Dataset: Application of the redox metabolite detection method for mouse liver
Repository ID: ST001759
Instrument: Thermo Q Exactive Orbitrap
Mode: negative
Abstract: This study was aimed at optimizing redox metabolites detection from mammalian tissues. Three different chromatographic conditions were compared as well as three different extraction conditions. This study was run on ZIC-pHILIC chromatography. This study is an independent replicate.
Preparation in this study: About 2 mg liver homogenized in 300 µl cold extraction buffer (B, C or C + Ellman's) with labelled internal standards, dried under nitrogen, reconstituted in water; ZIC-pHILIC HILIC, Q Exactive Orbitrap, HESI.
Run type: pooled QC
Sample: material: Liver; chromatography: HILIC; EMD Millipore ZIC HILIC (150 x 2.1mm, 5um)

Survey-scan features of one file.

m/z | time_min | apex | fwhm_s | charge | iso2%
265.165 | 0.71 | 2.6e5 | 5 | - | -
279.252 | 0.71 | 2.4e5 | 5 | 1 | -
101.068 | 0.71 | 2.0e5 | 9 | - | -
129.101 | 0.71 | 1.9e5 | 14 | - | -
117.028 | 0.71 | 1.8e5 | 8 | - | -
87.050 | 0.71 | 1.7e5 | 24 | - | -
293.197 | 0.71 | 1.5e5 | 18 | 1 | -
93.041 | 0.71 | 1.5e5 | 12 | - | -
264.177 | 0.71 | 1.4e5 | 10 | - | -
261.167 | 0.71 | 1.4e5 | 5 | - | -
237.140 | 0.71 | 1.3e5 | 6 | - | -
95.987 | 0.71 | 1.3e5 | 6 | - | -
135.040 | 0.71 | 1.2e5 | 12 | - | -
147.041 | 0.71 | 1.2e5 | 11 | - | -
228.947 | 0.71 | 1.1e5 | 5 | - | -
188.953 | 0.71 | 9.9e4 | 11 | - | -
73.035 | 0.71 | 9.5e4 | 9 | - | -
105.943 | 0.71 | 9.5e4 | 15 | - | -
331.021 | 0.71 | 8.8e4 | 11 | - | -
96.967 | 0.71 | 8.6e4 | 8 | - | -
459.358 | 0.71 | 8.2e4 | 6 | 1 | -
129.028 | 0.71 | 8.0e4 | 18 | - | -
110.033 | 0.71 | 7.5e4 | 6 | - | -
272.901 | 0.71 | 7.1e4 | 10 | - | -
85.035 | 0.71 | 6.4e4 | 17 | - | -
161.021 | 0.71 | 5.8e4 | 12 | - | -
239.218 | 0.71 | 5.0e4 | 4 | - | -
225.201 | 0.71 | 5.0e4 | 6 | - | -
84.997 | 0.71 | 4.6e4 | 14 | - | -
154.007 | 0.71 | 4.4e4 | 8 | - | -
298.935 | 0.71 | 4.4e4 | 11 | - | -
194.096 | 0.71 | 4.4e4 | 11 | - | -
71.019 | 0.71 | 4.2e4 | 9 | - | -
113.069 | 0.71 | 3.8e4 | 12 | - | -
220.952 | 0.71 | 3.7e4 | 11 | - | -
92.028 | 0.71 | 3.6e4 | 21 | - | -
253.234 | 0.73 | 4.4e5 | 5 | - | -
269.267 | 0.73 | 1.4e5 | 6 | - | -
249.167 | 0.73 | 1.0e5 | 6 | - | -
143.081 | 0.73 | 9.5e4 | 20 | - | -
96.985 | 0.73 | 8.9e4 | 8 | - | -
140.988 | 0.73 | 7.5e4 | 17 | - | -
169.099 | 0.73 | 6.0e4 | 14 | - | -
239.076 | 0.73 | 5.8e4 | 6 | - | -
145.061 | 0.73 | 5.8e4 | 17 | - | -
105.027 | 0.73 | 5.7e4 | 9 | - | -
235.137 | 0.73 | 4.9e4 | 6 | - | -
171.078 | 0.73 | 4.8e4 | 14 | - | -
75.014 | 0.73 | 4.6e4 | 14 | - | -
170.041 | 0.73 | 4.6e4 | 11 | - | -
169.135 | 0.73 | 4.0e4 | 14 | - | -
163.124 | 0.73 | 3.8e4 | 14 | - | -
454.349 | 0.73 | 3.8e4 | 9 | - | -
91.046 | 0.73 | 3.8e4 | 14 | - | -
258.939 | 0.73 | 3.7e4 | 14 | - | -
123.911 | 0.73 | 3.6e4 | 12 | - | -
135.982 | 0.76 | 5.3e5 | 6 | - | -
121.040 | 0.76 | 4.3e5 | 6 | - | -
253.239 | 0.76 | 3.8e5 | 8 | - | -
115.086 | 0.76 | 3.7e5 | 6 | - | -
220.197 | 0.76 | 3.2e5 | 5 | - | -
112.995 | 0.76 | 3.0e5 | 6 | - | -
89.032 | 0.76 | 2.9e5 | 6 | - | -
76.976 | 0.76 | 1.8e5 | 5 | - | -
100.994 | 0.76 | 1.7e5 | 6 | - | -
101.069 | 0.76 | 1.5e5 | 5 | - | -
129.103 | 0.76 | 1.5e5 | 6 | - | -
184.978 | 0.76 | 1.5e5 | 9 | - | -
151.053 | 0.76 | 1.4e5 | 5 | - | -
115.050 | 0.76 | 1.4e5 | 5 | - | -
87.052 | 0.76 | 1.3e5 | 6 | - | -
93.042 | 0.76 | 1.3e5 | 5 | - | -
269.272 | 0.76 | 1.2e5 | 8 | - | -
261.172 | 0.76 | 1.2e5 | 6 | - | -
264.183 | 0.76 | 1.1e5 | 8 | - | -
237.145 | 0.76 | 1.0e5 | 8 | - | -
228.951 | 0.76 | 1.0e5 | 5 | - | -
114.946 | 0.76 | 9.8e4 | 5 | - | -
249.171 | 0.76 | 8.1e4 | 8 | - | -
235.191 | 0.76 | 7.4e4 | 9 | - | -
227.209 | 0.79 | 2.9e5 | 6 | - | -
116.937 | 0.79 | 2.8e5 | 9 | - | -
325.203 | 0.81 | 4.3e5 | 3 | - | -
220.192 | 0.81 | 3.7e5 | 5 | - | -
311.188 | 0.81 | 3.7e5 | 6 | - | -
339.219 | 0.81 | 2.4e5 | 5 | - | -
76.975 | 0.81 | 1.9e5 | 11 | - | -
233.169 | 0.81 | 1.5e5 | 5 | 1 | -
237.137 | 0.81 | 1.1e5 | 2 | - | -
228.944 | 0.81 | 9.4e4 | 2 | - | -
297.068 | 0.81 | 6.7e4 | 17 | - | -
254.236 | 0.81 | 6.3e4 | 5 | - | -
96.982 | 0.81 | 6.1e4 | 6 | - | -
250.159 | 0.81 | 4.7e4 | 5 | - | -
255.209 | 0.81 | 4.7e4 | 3 | - | -
223.039 | 0.83 | 4.5e4 | 6 | - | -
94.980 | 0.84 | 4.3e5 | 6 | - | -
281.249 | 0.84 | 3.9e5 | 3 | 1 | -
91.024 | 0.84 | 3.2e5 | 6 | - | -
135.973 | 0.84 | 3.0e5 | 6 | - | -
